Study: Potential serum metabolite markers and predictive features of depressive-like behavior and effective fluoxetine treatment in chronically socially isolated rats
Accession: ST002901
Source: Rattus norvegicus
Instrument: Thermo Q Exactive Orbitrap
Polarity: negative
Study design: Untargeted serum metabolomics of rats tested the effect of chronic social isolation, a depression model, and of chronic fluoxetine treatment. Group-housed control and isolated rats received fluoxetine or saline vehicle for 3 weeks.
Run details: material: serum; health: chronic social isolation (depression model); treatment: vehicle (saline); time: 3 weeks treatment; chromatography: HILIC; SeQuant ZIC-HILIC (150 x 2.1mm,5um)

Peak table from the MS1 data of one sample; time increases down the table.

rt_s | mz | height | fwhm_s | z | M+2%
348 | 472.3651 | 2.6e4 | 13 | - | -
348 | 144.0830 | 2.4e4 | 13 | - | -
348 | 807.4310 | 2.2e4 | 17 | - | -
348 | 153.0204 | 2.1e4 | 17 | - | -
348 | 432.1512 | 1.8e4 | 10 | - | -
348 | 411.1022 | 1.6e4 | 30 | - | -
348 | 109.0308 | 1.4e4 | 13 | - | -
348 | 209.0133 | 1.3e4 | 17 | - | -
348 | 364.0169 | 1.3e4 | 20 | - | -
348 | 263.0230 | 1.1e4 | 13 | - | -
348 | 124.0166 | 1.1e4 | 124 | - | -
348 | 769.5036 | 1.0e4 | 13 | - | -
348 | 173.9634 | 9.2e3 | 43 | - | -
351 | 389.1202 | 1.9e5 | 20 | 1 | -
351 | 336.1519 | 7.9e4 | 20 | - | -
351 | 206.0828 | 6.0e4 | 20 | - | -
351 | 208.0621 | 4.1e4 | 20 | - | -
351 | 468.3328 | 4.0e4 | 13 | - | -
351 | 166.0155 | 3.5e4 | 37 | - | -
351 | 186.0932 | 3.2e4 | 20 | - | -
351 | 399.1475 | 2.4e4 | 17 | - | -
351 | 159.0308 | 2.2e4 | 44 | - | -
351 | 653.2566 | 1.9e4 | 13 | - | -
351 | 502.1569 | 1.5e4 | 13 | - | -
351 | 364.0980 | 1.5e4 | 17 | - | -
351 | 144.1041 | 1.4e4 | 20 | - | -
351 | 276.0182 | 1.3e4 | 27 | - | -
351 | 164.0728 | 1.2e4 | 13 | - | -
351 | 424.1430 | 1.1e4 | 13 | - | -
355 | 444.3331 | 7.6e4 | 13 | - | -
355 | 255.2330 | 4.1e4 | 13 | - | -
355 | 185.0575 | 2.7e4 | 17 | - | -
355 | 597.2463 | 2.7e4 | 13 | - | -
355 | 839.4013 | 2.3e4 | 13 | - | -
355 | 773.5350 | 2.0e4 | 17 | - | -
355 | 188.0936 | 1.4e4 | 23 | - | -
355 | 442.3173 | 1.2e4 | 13 | - | -
355 | 270.0465 | 1.2e4 | 27 | - | -
355 | 208.0550 | 9.6e3 | 30 | - | -
358 | 251.0860 | 3.0e5 | 13 | 1 | -
358 | 103.0411 | 2.6e5 | 23 | - | -
358 | 204.0518 | 9.2e4 | 13 | - | -
358 | 287.0626 | 9.0e4 | 13 | - | -
358 | 105.0027 | 7.5e4 | 13 | - | -
358 | 314.0815 | 5.6e4 | 13 | - | -
358 | 289.0596 | 3.0e4 | 13 | - | -
358 | 261.0728 | 2.4e4 | 17 | - | -
358 | 745.5035 | 2.1e4 | 17 | - | -
358 | 218.0359 | 8.6e3 | 20 | - | -
361 | 86.0002 | 2.5e5 | 34 | - | -
361 | 144.0466 | 2.2e5 | 17 | - | -
361 | 188.0361 | 2.1e5 | 17 | - | -
361 | 129.0570 | 1.8e5 | 33 | - | -
361 | 280.0785 | 1.3e5 | 17 | - | -
361 | 805.4168 | 7.9e4 | 17 | 1 | -
361 | 137.0368 | 4.8e4 | 17 | - | -
361 | 190.0729 | 3.9e4 | 17 | - | -
361 | 332.0733 | 3.6e4 | 10 | - | -
361 | 747.5189 | 3.1e4 | 20 | 1 | -
361 | 315.0836 | 2.8e4 | 17 | - | -
361 | 199.0730 | 2.4e4 | 14 | - | -
361 | 253.0599 | 1.8e4 | 14 | - | -
361 | 139.0161 | 1.1e4 | 110 | - | -
361 | 135.0213 | 8.7e3 | 20 | - | -
361 | 109.0421 | 7.7e3 | 30 | - | -
361 | 145.0153 | 7.6e3 | 34 | - | -
361 | 137.0004 | 7.4e3 | 37 | - | -
365 | 91.0043 | 4.6e5 | 30 | - | -
365 | 301.0564 | 1.5e5 | 24 | 1 | -
365 | 280.0860 | 9.9e4 | 17 | - | -
365 | 510.2302 | 8.8e4 | 14 | - | -
365 | 347.0984 | 7.1e4 | 14 | - | -
365 | 115.0778 | 6.1e4 | 27 | - | -
365 | 89.0028 | 4.6e4 | 30 | - | -
365 | 425.1024 | 3.7e4 | 14 | - | -
365 | 140.1093 | 2.9e4 | 27 | - | -
365 | 481.1822 | 2.7e4 | 14 | - | -
365 | 594.2040 | 2.4e4 | 17 | - | -
365 | 61.9863 | 2.2e4 | 34 | - | -
365 | 406.1526 | 2.1e4 | 30 | - | -
365 | 236.0602 | 2.1e4 | 17 | - | -
365 | 391.1253 | 1.9e4 | 24 | - | -
365 | 416.1228 | 1.8e4 | 30 | - | -
365 | 350.1280 | 1.8e4 | 27 | - | -
365 | 134.0988 | 1.7e4 | 17 | - | -
365 | 204.0408 | 1.3e4 | 57 | - | -
365 | 294.1556 | 1.2e4 | 17 | - | -
365 | 433.0679 | 1.2e4 | 27 | - | -
365 | 378.1591 | 1.1e4 | 27 | - | -
365 | 168.0312 | 9.7e3 | 37 | - | -
365 | 73.0365 | 9.1e3 | 14 | - | -
365 | 127.0413 | 8.4e3 | 54 | - | -
365 | 834.5234 | 8.0e3 | 34 | - | -
365 | 170.1197 | 7.1e3 | 20 | - | -
365 | 472.2036 | 7.1e3 | 20 | - | -
368 | 447.1342 | 4.1e5 | 14 | 1 | -
368 | 172.0989 | 4.0e5 | 20 | 1 | -
368 | 585.2876 | 3.1e5 | 17 | 1 | 8
368 | 248.1504 | 2.3e5 | 20 | 1 | -
368 | 328.1168 | 2.0e5 | 24 | 1 | 33
368 | 299.1572 | 1.5e5 | 37 | 1 | -
368 | 152.1092 | 8.7e4 | 20 | - | -
368 | 740.2819 | 6.5e4 | 14 | - | -
368 | 377.1178 | 5.8e4 | 27 | 1 | -
368 | 468.1721 | 5.5e4 | 24 | 1 | -
368 | 362.1530 | 5.0e4 | 27 | - | -
368 | 390.1576 | 4.6e4 | 27 | 1 | -
368 | 398.1668 | 4.6e4 | 24 | 1 | -
368 | 592.3044 | 3.6e4 | 24 | - | -
368 | 456.0416 | 3.2e4 | 27 | - | -
368 | 454.0447 | 2.9e4 | 27 | - | -
368 | 309.0439 | 2.8e4 | 14 | - | -
368 | 607.2698 | 2.7e4 | 14 | - | -
368 | 350.0988 | 2.5e4 | 24 | - | -
368 | 510.1297 | 2.5e4 | 14 | - | -
368 | 360.1279 | 2.3e4 | 27 | - | -
368 | 179.1159 | 2.2e4 | 37 | - | -
368 | 136.0416 | 1.8e4 | 14 | - | -
368 | 393.0367 | 1.7e4 | 17 | - | -
368 | 389.1614 | 1.7e4 | 17 | - | -
368 | 392.0655 | 1.7e4 | 20 | - | -
368 | 194.1193 | 1.7e4 | 24 | - | -
368 | 364.0521 | 1.6e4 | 24 | - | -
368 | 230.1401 | 1.2e4 | 34 | - | -
368 | 107.0248 | 1.2e4 | 130 | - | -
368 | 124.0416 | 1.2e4 | 14 | - | -
368 | 382.1718 | 1.1e4 | 20 | - | -
368 | 181.0185 | 1.1e4 | 14 | - | -
368 | 330.1305 | 1.1e4 | 30 | - | -
368 | 405.1565 | 9.2e3 | 14 | - | -
368 | 164.0477 | 8.6e3 | 27 | - | -
368 | 192.0239 | 8.4e3 | 44 | - | -
368 | 254.1644 | 8.1e3 | 37 | - | -
371 | 103.0411 | 2.7e5 | 14 | - | -
371 | 129.0570 | 2.0e5 | 17 | - | -
371 | 246.9919 | 1.9e5 | 14 | - | -
371 | 286.0026 | 1.8e5 | 14 | - | -
371 | 221.0671 | 1.6e5 | 17 | - | -
371 | 243.9681 | 7.5e4 | 60 | - | -
371 | 288.1088 | 3.1e4 | 20 | - | -
371 | 284.0623 | 2.0e4 | 14 | - | -
371 | 110.0988 | 2.0e4 | 24 | - | -
371 | 590.2464 | 2.0e4 | 17 | - | -
371 | 200.0572 | 1.5e4 | 27 | - | -
371 | 99.0461 | 1.2e4 | 114 | - | -
371 | 269.9474 | 8.4e3 | 37 | - | -
371 | 201.0388 | 8.0e3 | 30 | - | -
371 | 113.0370 | 7.6e3 | 17 | - | -
375 | 250.0641 | 2.7e5 | 14 | 1 | 31
375 | 116.9085 | 1.5e5 | 24 | - | -
375 | 203.0376 | 1.3e5 | 57 | - | -
375 | 71.0139 | 7.2e4 | 64 | - | -
375 | 268.0496 | 4.9e4 | 14 | - | -
375 | 234.9725 | 3.4e4 | 17 | - | -
375 | 219.0322 | 2.8e4 | 60 | - | -
375 | 723.4967 | 2.5e4 | 27 | 1 | -
375 | 379.1613 | 2.4e4 | 13 | - | -
375 | 157.0264 | 2.1e4 | 17 | - | -
375 | 321.1194 | 1.6e4 | 17 | - | -
375 | 174.0028 | 1.4e4 | 30 | - | -
375 | 861.5508 | 9.7e3 | 30 | - | -
375 | 173.9634 | 9.2e3 | 20 | - | -
375 | 420.1693 | 9.2e3 | 14 | - | -
375 | 89.0089 | 8.7e3 | 30 | - | -
375 | 84.0208 | 7.6e3 | 24 | - | -
378 | 153.0205 | 5.1e4 | 13 | - | -
378 | 109.0308 | 5.0e4 | 24 | - | -
378 | 371.0956 | 3.5e4 | 13 | - | -
378 | 173.0827 | 3.5e4 | 17 | - | -
378 | 279.1085 | 3.4e4 | 17 | - | -
378 | 292.6039 | 1.9e4 | 13 | - | -
378 | 767.5426 | 1.7e4 | 17 | - | -
378 | 160.0261 | 1.5e4 | 13 | - | -
382 | 146.9671 | 1.2e5 | 30 | - | -
382 | 346.1078 | 8.6e4 | 13 | - | -
382 | 242.0521 | 8.5e4 | 30 | - | -
382 | 168.9822 | 6.9e4 | 44 | - | -
382 | 278.0703 | 4.8e4 | 26 | - | -
382 | 248.9219 | 4.5e4 | 50 | - | -
382 | 738.5084 | 4.2e4 | 20 | 1 | -
382 | 293.6299 | 3.5e4 | 13 | - | -
382 | 202.0411 | 3.3e4 | 54 | - | -
382 | 348.1120 | 2.2e4 | 17 | - | -
382 | 229.0832 | 2.1e4 | 13 | - | -
382 | 671.4663 | 2.0e4 | 33 | - | -
382 | 695.4668 | 1.3e4 | 37 | - | -
385 | 103.0411 | 2.8e5 | 27 | - | -
385 | 89.0279 | 1.9e5 | 37 | - | -
385 | 482.1339 | 1.1e5 | 13 | - | -
385 | 297.0549 | 1.9e4 | 17 | - | -
385 | 127.8716 | 7.9e3 | 30 | - | -
388 | 313.0929 | 3.5e5 | 13 | - | -
388 | 379.0130 | 2.1e5 | 13 | - | -
388 | 212.0418 | 1.9e5 | 13 | - | -
388 | 395.0806 | 9.7e4 | 20 | - | -
388 | 247.0632 | 6.3e4 | 13 | - | -
388 | 203.0681 | 6.0e4 | 17 | - | -
388 | 74.0249 | 5.0e4 | 10 | - | -
388 | 89.0473 | 4.9e4 | 23 | - | -
388 | 363.1117 | 4.1e4 | 13 | - | -
